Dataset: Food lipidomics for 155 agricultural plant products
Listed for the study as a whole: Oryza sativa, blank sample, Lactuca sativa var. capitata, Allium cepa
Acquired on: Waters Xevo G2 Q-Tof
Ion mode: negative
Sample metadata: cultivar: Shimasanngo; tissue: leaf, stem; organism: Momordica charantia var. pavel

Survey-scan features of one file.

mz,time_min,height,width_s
123.057,7.19,2.3e2,8
159.973,7.19,3.0e2,1
1446.963,7.19,2.6e2,2
1443.945,7.19,2.3e2,2
1448.983,7.20,4.5e2,7
672.477,7.20,4.2e2,4
255.825,7.20,5.8e2,1
734.459,7.20,3.0e2,3
1398.971,7.21,2.2e2,2
219.848,7.21,4.0e2,4
144.880,7.21,3.4e2,1
162.844,7.21,2.7e2,2
732.469,7.21,2.3e2,3
1445.946,7.21,3.5e2,3
869.612,7.21,2.6e2,2
840.587,7.21,2.5e2,3
946.550,7.22,2.9e2,2
733.463,7.22,1.9e2,2
107.023,7.23,2.4e2,2
160.845,7.23,2.1e2,3
696.472,7.23,5.3e2,2
942.750,7.24,6.4e2,1
691.437,7.24,5.0e2,2
144.883,7.24,4.5e2,3
694.445,7.24,4.3e2,2
868.612,7.24,3.7e2,4
952.526,7.24,2.9e2,2
121.041,7.24,2.1e2,2
106.045,7.24,2.1e2,2
130.040,7.25,3.7e2,3
561.540,7.25,2.7e2,1
699.508,7.25,2.0e2,2
932.730,7.25,4.0e2,1
221.844,7.25,2.8e2,3
107.029,7.26,2.9e2,1
1422.955,7.26,2.5e2,4
199.804,7.27,4.7e2,3
320.718,7.27,4.0e2,2
943.763,7.28,6.8e2,3
818.560,7.29,3.0e2,2
